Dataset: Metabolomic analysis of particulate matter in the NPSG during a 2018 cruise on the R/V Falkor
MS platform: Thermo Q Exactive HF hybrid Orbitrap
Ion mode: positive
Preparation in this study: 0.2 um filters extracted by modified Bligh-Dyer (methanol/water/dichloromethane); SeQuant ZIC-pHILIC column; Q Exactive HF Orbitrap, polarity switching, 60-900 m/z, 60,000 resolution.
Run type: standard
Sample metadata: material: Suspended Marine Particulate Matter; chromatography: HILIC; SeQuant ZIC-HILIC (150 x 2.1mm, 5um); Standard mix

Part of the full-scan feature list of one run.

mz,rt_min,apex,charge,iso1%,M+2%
132.066,10.33,8.1e6,1,6,1
156.077,10.33,4.3e6,1,7,-
110.072,10.33,1.7e6,1,7,-
86.061,10.33,7.7e5,-,-,-
123.081,10.33,6.3e5,-,-,-
236.088,10.33,2.4e5,-,-,-
219.073,10.33,1.5e5,-,-,-
74.097,10.35,6.4e5,-,-,-
114.055,10.35,1.4e5,-,-,-
72.081,10.36,1.3e5,-,-,-
258.110,10.39,1.1e7,1,9,1
104.107,10.39,3.1e5,-,-,-
321.106,10.39,3.1e5,1,17,14
94.547,10.41,4.9e5,-,-,-
104.071,10.44,5.3e5,-,-,-
102.022,10.44,4.3e5,-,-,-
114.092,10.45,3.5e5,-,-,-
61.040,10.47,4.9e5,-,-,-
97.065,10.50,3.7e5,-,-,-
498.951,10.53,1.4e5,-,-,-
74.061,10.57,4.2e5,-,-,-
120.066,10.62,3.0e6,1,5,-
290.135,10.65,2.0e6,1,12,3
312.104,10.65,2.1e5,1,28,-
183.061,10.65,1.4e5,-,-,-
122.007,10.66,6.3e5,-,-,-
258.127,10.66,2.1e5,-,-,-
61.040,10.74,5.4e5,-,-,-
84.045,10.75,6.7e5,-,-,-
130.050,10.77,2.9e6,1,6,-
140.004,10.77,1.3e6,-,-,-
102.022,10.77,4.5e5,-,-,-
97.065,10.77,3.6e5,-,-,-
141.005,10.77,3.3e5,-,-,-
210.072,10.77,1.7e5,-,-,-
279.083,10.77,1.3e5,-,-,-
147.076,10.78,4.8e6,1,6,-
82.538,10.78,5.8e5,-,-,-
360.150,10.86,6.4e5,1,14,-
365.093,10.86,2.4e5,-,-,-
92.037,10.87,7.0e5,-,-,-
82.538,10.89,6.3e5,-,-,-
201.039,10.96,4.2e5,-,-,-
200.042,10.96,3.4e5,-,-,-
196.057,10.98,1.6e5,-,-,-
80.050,10.99,1.6e5,-,-,-
86.061,11.01,2.1e6,-,-,-
87.045,11.01,1.9e6,1,5,-
133.061,11.01,6.1e5,-,-,-
69.034,11.01,3.2e5,-,-,-
354.051,11.01,1.2e5,-,-,-
104.071,11.02,1.1e7,1,5,1
125.045,11.04,5.4e5,-,-,-
126.041,11.04,4.4e5,-,-,-
233.915,11.05,2.8e5,-,-,-
87.064,11.05,1.2e5,-,-,-
74.097,11.07,6.9e5,-,-,-
114.559,11.10,4.5e5,-,-,-
189.123,11.13,1.7e5,-,-,-
123.081,11.14,6.4e5,-,-,-
235.913,11.14,2.3e5,-,-,-
240.022,11.16,6.2e5,-,-,-
185.026,11.16,2.0e5,-,-,-
76.040,11.20,1.3e5,-,-,-
106.050,11.23,5.1e5,-,-,-
242.020,11.25,1.9e5,-,-,-
180.062,11.25,1.7e5,-,-,-
201.027,11.26,1.2e5,-,-,-
111.039,11.28,1.3e5,-,-,-
501.914,11.28,1.2e5,-,-,-
164.067,11.34,2.8e7,1,3,15
165.067,11.34,3.0e6,1,10,-
183.029,11.34,2.6e6,-,-,-
146.980,11.34,1.7e6,-,-,-
199.042,11.34,1.4e6,-,-,-
197.009,11.34,1.2e6,-,-,-
74.097,11.34,6.6e5,-,-,-
437.997,11.34,2.4e5,-,-,-
104.107,11.35,6.5e7,1,0,-
123.040,11.35,6.2e7,1,4,15
181.031,11.35,9.3e6,-,-,-
105.111,11.35,3.4e6,1,3,-
225.021,11.35,2.0e6,1,25,3
239.021,11.35,1.8e6,-,-,-
313.000,11.35,1.5e6,-,-,-
95.044,11.35,1.0e6,-,-,-
241.019,11.35,6.7e5,-,-,-
314.997,11.35,4.2e5,-,-,-
60.082,11.35,1.2e5,-,-,-
73.532,11.37,3.2e5,-,-,-
270.011,11.37,2.6e5,-,-,-
197.995,11.38,1.3e5,-,-,-
84.045,11.44,7.3e5,1,8,-
122.072,11.44,1.7e5,-,-,-
124.041,11.46,8.0e6,-,-,-
190.071,11.46,4.5e6,1,8,1
130.050,11.46,2.9e6,1,6,-
182.031,11.46,2.2e6,-,-,-
84.012,11.46,7.6e5,-,-,-
172.060,11.46,6.2e5,-,-,-
82.538,11.46,6.0e5,-,-,-
123.081,11.46,5.9e5,-,-,-
227.018,11.46,5.8e5,-,-,-
102.022,11.46,5.2e5,-,-,-
408.074,11.46,1.5e5,-,-,-
345.078,11.47,1.9e6,1,13,-
269.011,11.47,8.7e5,-,-,-
314.002,11.47,4.6e5,-,-,-
396.970,11.47,2.4e5,-,-,-
352.980,11.47,2.2e5,-,-,-
308.990,11.47,1.8e5,-,-,-
102.055,11.47,1.5e5,-,-,-
253.067,11.47,1.2e5,-,-,-
239.099,11.49,2.3e5,-,-,-
198.009,11.49,1.6e5,-,-,-
140.082,11.50,1.3e5,-,-,-
183.036,11.50,1.2e5,-,-,-
176.103,11.52,2.8e6,1,7,-
308.091,11.52,8.5e5,1,12,5
124.038,11.52,4.1e5,-,-,-
414.980,11.52,1.5e5,-,-,-
115.087,11.52,1.3e5,-,-,-
82.014,11.53,4.3e6,-,-,-
159.076,11.53,1.9e6,1,7,-
61.040,11.53,5.6e5,-,-,-
142.002,11.53,3.8e5,-,-,-
113.071,11.53,2.7e5,-,-,-
116.071,11.53,1.3e5,-,-,-
148.060,11.56,1.4e6,1,5,-
167.068,11.56,2.8e5,-,-,-
397.972,11.61,1.4e5,-,-,-
271.008,11.64,2.8e5,-,-,-
399.145,11.67,6.8e5,1,20,-
82.538,11.67,6.2e5,-,-,-
244.112,11.74,1.6e6,-,-,-
72.081,11.74,1.7e5,-,-,-
138.028,11.74,1.7e5,-,-,-
122.007,11.76,1.0e6,-,-,-
232.154,11.76,4.3e5,-,-,-
204.123,11.76,2.7e5,-,-,-
218.139,11.76,1.6e5,-,-,-
231.983,11.80,3.2e5,-,-,-
168.044,11.80,3.1e5,1,18,-
245.115,11.80,1.8e5,-,-,-
141.051,11.82,8.8e6,1,13,-
166.046,11.82,2.0e6,-,-,-
61.040,11.82,5.0e5,-,-,-
102.022,11.83,4.4e5,-,-,-
198.040,11.83,2.7e5,-,-,-
355.074,11.85,6.0e5,-,-,-
377.044,11.85,1.5e5,-,-,-
134.045,11.91,3.8e5,-,-,-
92.037,11.94,5.9e5,-,-,-
332.058,11.94,1.4e5,-,-,-
176.055,11.97,2.9e6,1,8,-
239.051,11.97,1.9e5,-,-,-
158.045,11.98,1.0e6,1,8,-
269.062,11.98,5.4e5,1,8,9
84.045,11.98,3.0e5,-,-,-
76.040,11.98,2.5e5,-,-,-
136.043,11.98,1.4e5,-,-,-
61.040,12.01,5.2e5,-,-,-
155.982,12.03,9.4e5,-,-,-
82.538,12.03,5.8e5,-,-,-
102.022,12.03,4.7e5,-,-,-
112.040,12.03,2.9e5,-,-,-
122.007,12.04,6.0e5,-,-,-
288.029,12.07,3.4e5,1,11,-
94.029,12.07,3.3e5,-,-,-
199.006,12.07,1.9e5,-,-,-
117.045,12.07,1.8e5,-,-,-
272.052,12.07,1.4e5,-,-,-
247.003,12.07,1.2e5,-,-,-
168.029,12.09,9.1e6,1,7,-
163.050,12.09,6.6e5,-,-,-
102.034,12.09,2.7e5,-,-,-
140.034,12.09,1.5e5,-,-,-
61.040,12.10,4.9e5,-,-,-
165.064,12.15,1.9e5,-,-,-
273.119,12.18,4.2e5,-,-,-
142.054,12.18,3.4e5,-,-,-
82.538,12.24,6.0e5,-,-,-
102.022,12.24,4.6e5,-,-,-
223.057,12.24,1.5e5,-,-,-
123.081,12.27,6.1e5,-,-,-
180.044,12.31,3.8e5,-,-,-
139.018,12.33,3.1e6,-,-,-
157.170,12.33,2.5e5,-,-,-
241.031,12.37,3.1e5,-,-,-
61.040,12.42,5.4e5,-,-,-
251.051,12.42,1.2e5,-,-,-
72.081,12.54,1.6e5,-,-,-
102.022,12.66,5.1e5,-,-,-
143.049,12.69,1.3e6,-,-,-
61.040,12.73,5.0e5,-,-,-
411.989,12.86,1.5e5,-,-,-
367.094,12.87,2.3e5,-,-,-
98.072,12.93,1.4e5,-,-,-
92.037,12.99,5.5e5,-,-,-
61.040,13.01,5.3e5,-,-,-
102.022,13.02,4.7e5,-,-,-
118.035,13.02,3.4e5,-,-,-
92.037,13.10,5.5e5,-,-,-
118.035,13.14,2.8e5,-,-,-
61.040,13.23,5.8e5,-,-,-
102.022,13.23,5.5e5,-,-,-
123.081,13.26,5.2e5,-,-,-
82.538,13.29,6.4e5,-,-,-
291.130,13.31,5.3e5,-,-,-
97.065,13.37,3.3e5,-,-,-
224.037,13.37,2.4e5,-,-,-
166.046,13.40,1.8e6,-,-,-
123.081,13.40,5.4e5,-,-,-
98.985,13.40,1.2e5,-,-,-
102.022,13.49,4.3e5,-,-,-
166.046,13.55,1.8e6,-,-,-
82.538,13.55,5.5e5,-,-,-
102.022,13.62,4.7e5,-,-,-
61.040,13.64,5.6e5,-,-,-
118.035,13.71,2.9e5,-,-,-
102.022,13.88,5.0e5,-,-,-
82.538,13.89,6.9e5,-,-,-
118.035,13.89,3.2e5,-,-,-
92.037,13.92,4.8e5,-,-,-
98.072,14.01,1.2e5,-,-,-
92.037,14.20,5.0e5,-,-,-
61.040,14.21,5.9e5,-,-,-
114.092,14.24,4.0e5,-,-,-
202.997,14.26,3.0e5,1,15,-
244.024,14.26,2.7e5,-,-,-
122.007,14.39,5.3e5,-,-,-
102.022,14.44,4.7e5,-,-,-
97.065,14.45,3.2e5,1,8,-
123.081,14.57,5.5e5,-,-,-
166.046,14.59,1.7e6,-,-,-
82.538,14.60,6.4e5,-,-,-
61.040,14.60,6.0e5,-,-,-
118.035,14.60,3.3e5,-,-,-
122.007,14.68,6.7e5,-,-,-
61.040,14.77,6.5e5,-,-,-
166.046,14.80,2.0e6,-,-,-
102.022,14.80,5.2e5,-,-,-
125.020,14.81,1.7e5,-,-,-
167.047,14.86,2.7e5,-,-,-
122.007,14.93,5.3e5,-,-,-
118.035,14.93,3.4e5,-,-,-
102.022,14.95,5.1e5,-,-,-
195.025,14.97,2.0e5,-,-,-
143.055,14.97,1.2e5,-,-,-
61.040,15.10,6.1e5,-,-,-
118.035,15.10,3.3e5,-,-,-
118.065,15.12,2.9e5,-,-,-
118.035,15.16,2.8e5,-,-,-
82.538,15.25,5.3e5,-,-,-
116.071,15.27,3.2e5,-,-,-
133.097,15.28,5.1e5,1,7,-
102.022,15.31,5.2e5,-,-,-
122.007,15.37,5.4e5,-,-,-
163.108,15.37,2.9e5,-,-,-
122.007,15.43,2.8e6,1,11,14
120.973,15.43,8.4e5,-,-,-
135.102,15.43,3.9e5,-,-,-
163.033,15.43,3.3e5,-,-,-
223.987,15.43,2.5e5,-,-,-
64.017,15.43,2.1e5,-,-,-
179.997,15.43,2.1e5,-,-,-
96.958,15.43,1.8e5,-,-,-
72.081,15.43,1.7e5,-,-,-
137.984,15.43,1.5e5,-,-,-
195.974,15.43,1.4e5,-,-,-
267.977,15.43,1.4e5,-,-,-
182.024,15.48,1.5e5,-,-,-
122.007,15.60,2.2e6,1,14,14
74.097,15.60,1.0e6,-,-,-
123.081,15.60,6.0e5,-,-,-
87.092,15.60,4.8e5,-,-,-
97.065,15.60,3.8e5,-,-,-
104.071,15.60,3.4e5,-,-,-
118.065,15.60,3.2e5,-,-,-
101.071,15.60,2.8e5,-,-,-
111.092,15.60,1.9e5,-,-,-
98.072,15.60,1.7e5,-,-,-
204.123,15.60,1.6e5,-,-,-
280.263,15.60,1.4e5,-,-,-
80.980,15.60,1.3e5,-,-,-
126.103,15.60,1.3e5,-,-,-
96.958,15.60,1.3e5,-,-,-
118.035,15.69,3.6e5,-,-,-
240.998,15.70,1.4e5,-,-,-
61.040,15.78,6.8e5,-,-,-
102.022,15.78,6.1e5,-,-,-
118.035,15.78,4.0e5,-,-,-
82.538,15.79,6.5e5,-,-,-
92.037,15.87,4.1e5,-,-,-
82.538,15.92,5.7e5,-,-,-
82.538,16.08,5.6e5,-,-,-
82.538,16.19,5.6e5,-,-,-
61.040,16.28,6.8e5,-,-,-
114.092,16.41,4.2e5,-,-,-
140.021,16.41,1.6e5,-,-,-
92.037,16.55,3.5e5,-,-,-
122.007,16.64,5.1e5,-,-,-
123.081,16.66,4.9e5,-,-,-
123.081,16.90,4.8e5,-,-,-
147.113,16.90,3.5e5,-,-,-
130.086,16.90,2.5e5,-,-,-
102.022,16.91,5.3e5,-,-,-
166.046,17.11,1.5e6,-,-,-
114.092,17.27,4.0e5,-,-,-
118.035,17.29,4.7e5,-,-,-
92.037,17.38,3.4e5,-,-,-
114.092,17.50,3.6e5,1,9,-
122.007,17.52,5.1e5,-,-,-
175.119,17.53,2.1e6,1,7,-
97.065,17.55,2.8e5,-,-,-
82.538,17.64,7.9e5,-,-,-
72.081,17.76,2.0e5,-,-,-
97.065,17.88,2.6e5,-,-,-
114.092,17.93,4.0e5,-,-,-
103.956,18.09,1.5e5,-,-,-
114.092,18.11,4.1e5,-,-,-
122.007,18.21,5.2e5,-,-,-
118.035,18.24,4.8e5,-,-,-
166.046,18.50,1.5e6,-,-,-
114.092,18.59,4.4e5,-,-,-
123.081,18.63,4.3e5,-,-,-
114.559,18.63,2.2e5,-,-,-
122.007,18.67,5.7e5,-,-,-
190.956,18.81,1.6e5,-,-,-
176.026,18.81,1.5e5,-,-,-
156.983,18.97,1.3e5,-,-,-
118.035,19.14,5.2e5,-,-,-
114.092,19.16,4.2e5,-,-,-
116.002,19.38,2.7e5,-,-,-
123.081,19.43,3.8e5,-,-,-
143.030,19.50,3.2e5,-,-,-
216.005,19.50,1.6e5,-,-,-
157.980,19.52,1.4e5,-,-,-
160.013,19.53,3.5e5,-,-,-
114.092,19.55,4.4e5,-,-,-
83.038,19.59,1.5e5,-,-,-
125.020,19.61,1.7e5,-,-,-
100.025,19.63,5.0e6,-,-,-
114.092,19.63,4.2e5,-,-,-
158.015,19.64,1.1e6,-,-,-
83.015,19.64,5.9e5,-,-,-
114.956,19.64,1.8e5,-,-,-
134.999,19.64,1.6e5,-,-,-
84.012,19.66,7.5e5,-,-,-
116.002,19.66,2.8e5,-,-,-
60.045,19.82,1.9e5,-,-,-
238.988,19.85,1.5e5,-,-,-
114.092,19.90,4.3e5,-,-,-
114.092,19.96,4.1e5,-,-,-
80.980,19.99,1.3e5,-,-,-
120.973,20.08,3.3e5,-,-,-
96.958,20.13,2.2e5,-,-,-
123.007,20.20,2.7e5,-,-,-
186.944,20.20,1.9e5,1,14,-
219.989,20.20,1.5e5,-,-,-
114.092,20.28,4.1e5,-,-,-
62.982,20.28,2.4e5,-,-,-
179.997,20.28,1.4e5,-,-,-
122.007,20.29,2.1e6,-,-,-
166.046,20.29,1.5e6,-,-,-
123.081,20.29,3.7e5,-,-,-
223.987,20.29,2.0e5,-,-,-
236.953,20.29,1.4e5,-,-,-
120.973,20.31,4.2e5,1,14,-
163.033,20.31,2.6e5,1,12,-
128.954,20.31,2.5e5,-,-,-
221.023,20.31,2.1e5,1,23,-
137.984,20.31,1.7e5,-,-,-
64.017,20.32,1.6e5,-,-,-
237.987,20.38,3.8e5,-,-,-
124.004,20.40,2.9e5,-,-,-
195.975,20.58,1.6e5,-,-,-
239.985,20.60,1.6e5,-,-,-
116.002,20.69,2.7e5,-,-,-
123.081,20.82,4.1e5,-,-,-
116.002,20.91,2.7e5,-,-,-
116.002,21.01,2.9e5,-,-,-
98.072,21.02,1.4e5,-,-,-
61.040,21.04,8.1e5,-,-,-
121.966,21.17,1.9e5,-,-,-
116.989,21.17,1.6e5,-,-,-
97.992,21.22,3.1e6,-,-,-
101.026,21.25,6.9e5,1,6,-
118.035,21.28,6.2e5,-,-,-
102.022,21.34,8.1e5,-,-,-
159.016,21.34,2.8e5,-,-,-
132.966,21.34,1.9e5,1,17,-
120.033,21.34,1.2e5,-,-,-
116.002,21.45,3.0e5,-,-,-
123.081,21.48,3.3e5,-,-,-
173.993,21.48,1.7e5,-,-,-
102.034,21.51,3.1e5,-,-,-
85.077,21.52,4.6e7,-,-,-
103.087,21.52,2.4e7,-,-,-
111.092,21.52,1.7e7,-,-,-
112.087,21.52,1.6e7,-,-,-
151.098,21.52,4.4e6,-,-,-
110.072,21.52,2.8e6,-,-,-
70.066,21.52,2.7e6,-,-,-
99.092,21.52,2.5e6,-,-,-
138.103,21.52,1.5e6,-,-,-
165.114,21.52,1.4e6,-,-,-
69.045,21.52,3.7e5,-,-,-
190.109,21.52,3.6e5,-,-,-
83.038,21.52,2.1e5,-,-,-
204.124,21.52,2.1e5,-,-,-
90.526,21.52,1.5e5,-,-,-
113.964,21.55,2.6e5,-,-,-
154.990,21.55,2.2e5,-,-,-
